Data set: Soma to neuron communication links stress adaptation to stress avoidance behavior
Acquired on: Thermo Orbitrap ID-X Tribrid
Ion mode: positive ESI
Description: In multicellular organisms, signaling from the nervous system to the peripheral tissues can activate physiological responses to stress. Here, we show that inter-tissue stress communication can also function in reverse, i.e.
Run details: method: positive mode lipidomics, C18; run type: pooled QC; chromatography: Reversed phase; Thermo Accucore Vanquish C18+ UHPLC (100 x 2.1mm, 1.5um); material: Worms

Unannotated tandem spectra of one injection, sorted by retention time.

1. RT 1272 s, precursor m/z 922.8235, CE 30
peak                  peak_mz               relative abundance
1                     102.1276              999
2                     735.0955              107
3                     192.9245              98
4                     203.8293              95
5                     373.0660              95

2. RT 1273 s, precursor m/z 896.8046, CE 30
peak                  peak_mz               relative abundance
1                     577.5573              999
2                     661.3125              464
3                     455.0670              407
4                     120.9511              387

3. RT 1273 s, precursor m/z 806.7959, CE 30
peak                  peak_mz               relative abundance
1                     184.0737              999
2                     88.1117               308
3                     234.1180              172
4                     527.7875              158

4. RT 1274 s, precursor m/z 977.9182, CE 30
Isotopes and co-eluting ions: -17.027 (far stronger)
peak                  peak_mz               relative abundance
1                     102.1273              999
2                     103.1311              401
3                     180.8597              196

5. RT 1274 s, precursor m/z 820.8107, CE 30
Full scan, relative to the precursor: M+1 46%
peak                  peak_mz               relative abundance
1                     102.1276              999
2                     184.0741              561
3                     393.1699              512
4                     691.5991              506
5                     506.1476              501
6                     199.0377              461

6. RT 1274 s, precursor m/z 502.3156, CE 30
peak                  peak_mz               relative abundance
1                     88.1118               999
2                     102.1277              389
3                     59.0993               140
4                     163.6086              135
5                     54.9253               133
6                     101.4778              130
7                     90.3649               117
8                     86.2564               116

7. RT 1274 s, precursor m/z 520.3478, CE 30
peak                  peak_mz               relative abundance
1                     102.1273              999
2                     88.1117               983
3                     439.3170              495
4                     95.0775               483
5                     425.4588              460
6                     468.4566              446

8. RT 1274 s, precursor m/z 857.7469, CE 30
peak                  peak_mz               relative abundance
1                     538.2031              999
2                     107.5074              924

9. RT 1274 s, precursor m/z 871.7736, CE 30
peak                  peak_mz               relative abundance
1                     603.5356              999
2                     871.7662              868
3                     586.4966              778
4                     135.1170              668
5                     97.1010               625
6                     121.1017              610
7                     575.5094              604
8                     95.0853               586
9                     801.4444              567
10                    585.4962              551
11                    146.8363              452

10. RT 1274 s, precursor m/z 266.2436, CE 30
peak                  peak_mz               relative abundance
1                     102.1275              999
2                     220.4821              29
3                     136.0354              29
4                     233.4600              27
5                     98.5805               26
6                     220.7001              25

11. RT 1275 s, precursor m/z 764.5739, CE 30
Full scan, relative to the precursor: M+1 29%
peak                  peak_mz               relative abundance
1                     102.1274              999
2                     132.3233              42
3                     89.7767               35
4                     207.7443              33
5                     709.8746              32

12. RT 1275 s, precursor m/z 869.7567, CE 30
peak                  peak_mz               relative abundance
1                     869.7567              999
2                     552.3068              143
3                     742.1750              140
4                     163.8424              106

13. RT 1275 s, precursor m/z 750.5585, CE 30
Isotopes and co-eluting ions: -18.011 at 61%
peak                  peak_mz               relative abundance
1                     88.1119               999
2                     89.1150               125
3                     581.9825              109
4                     167.4789              92
5                     85.4150               85

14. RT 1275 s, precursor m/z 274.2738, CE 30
peak                  peak_mz               relative abundance
1                     274.2733              999
2                     58.4680               190
3                     199.2840              183
4                     64.2689               182
5                     101.2743              180
6                     61.9436               174

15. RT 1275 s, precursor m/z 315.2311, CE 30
peak                  peak_mz               relative abundance
1                     88.1120               999
2                     229.8006              204
3                     56.0210               197
4                     268.2759              197

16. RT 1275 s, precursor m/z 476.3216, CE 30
peak                  peak_mz               relative abundance
1                     88.1121               999
2                     360.6461              436
3                     119.0932              371

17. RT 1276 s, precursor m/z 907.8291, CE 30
peak                  peak_mz               relative abundance
1                     619.5609              999
2                     607.5566              865
3                     589.5212              808
4                     639.5323              790
5                     593.5392              781
6                     592.5313              756
7                     611.5017              711
8                     620.5585              646
9                     591.5240              643
10                    95.0856               583
11                    100.8645              574
12                    606.5535              502
13                    665.4510              496
14                    621.5620              469
15                    97.1008               429
16                    438.3435              425
17                    603.5369              425
18                    605.5480              417
19                    625.5198              414
20                    594.5465              405
21                    110.1442              402
22                    457.1738              399
23                    657.9609              382
24                    530.9913              369

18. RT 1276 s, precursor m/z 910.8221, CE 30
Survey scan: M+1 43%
peak                  peak_mz               relative abundance
1                     625.5221              999
2                     591.5688              924
3                     145.1008              369
4                     745.6358              331
5                     611.5396              321
6                     221.2334              317
7                     623.4969              303
8                     133.1018              293

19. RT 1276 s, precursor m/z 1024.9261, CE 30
peak                  peak_mz               relative abundance
1                     134.2320              999
2                     131.0030              892

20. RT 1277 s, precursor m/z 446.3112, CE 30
peak                  peak_mz               relative abundance
1                     88.1122               999
2                     102.1276              797
3                     254.9249              454
4                     347.3168              452
5                     358.8714              437
6                     63.0639               413
7                     64.0036               375
8                     53.9729               371

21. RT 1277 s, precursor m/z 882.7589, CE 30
peak                  peak_mz               relative abundance
1                     882.7654              999
2                     593.5466              419
3                     592.5416              401
4                     594.5412              310
5                     582.5428              260
6                     95.0851               241
7                     109.1016              239
8                     117.0782              184
9                     132.0512              164

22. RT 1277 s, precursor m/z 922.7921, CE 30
peak                  peak_mz               relative abundance
1                     922.7899              999
2                     102.1275              639
3                     640.5403              73
4                     617.5475              65
5                     754.3400              51

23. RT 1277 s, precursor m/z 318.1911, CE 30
peak                  peak_mz               relative abundance
1                     173.0747              999
2                     141.0161              932
3                     67.4734               906
4                     77.6735               878
5                     140.1134              820

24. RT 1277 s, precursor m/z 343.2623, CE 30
peak                  peak_mz               relative abundance
1                     102.1276              999
2                     88.1118               254
3                     111.4127              244
4                     129.6266              244
5                     142.6492              233
6                     63.9074               229

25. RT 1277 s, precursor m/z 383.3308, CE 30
peak                  peak_mz               relative abundance
1                     383.3302              999
2                     292.1721              248
3                     109.4865              223
4                     51.4951               219
5                     283.1262              217

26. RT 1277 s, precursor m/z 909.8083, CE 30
peak                  peak_mz               relative abundance
1                     124.1424              999
2                     901.0303              911
3                     136.0488              792

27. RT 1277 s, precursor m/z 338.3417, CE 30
peak                  peak_mz               relative abundance
1                     102.1278              999
2                     338.3389              862
3                     88.1120               489
4                     60.5904               425
5                     66.4193               382

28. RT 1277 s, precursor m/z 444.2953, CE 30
peak                  peak_mz               relative abundance
1                     102.1280              999
2                     88.1118               672
3                     390.0421              653
4                     167.8725              647
5                     151.0691              538
6                     181.8350              538
7                     88.0748               521
8                     252.2234              520
9                     59.9722               503
10                    308.8047              484

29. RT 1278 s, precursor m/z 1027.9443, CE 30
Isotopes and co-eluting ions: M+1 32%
peak                  peak_mz               relative abundance
1                     145.0644              999
2                     598.3321              995
3                     721.6390              935
4                     224.8815              920
5                     508.4965              858

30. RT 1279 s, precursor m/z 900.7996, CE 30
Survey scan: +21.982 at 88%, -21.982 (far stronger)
peak                  peak_mz               relative abundance
1                     95.0855               999
2                     109.1016              779
3                     900.7971              766
4                     603.5294              703
5                     618.5527              651
6                     617.5456              648
7                     135.1170              615
8                     604.5366              558
9                     97.1008               537
10                    121.1010              533
11                    123.1171              459
12                    876.6342              396
13                    237.7879              312
14                    848.5272              296
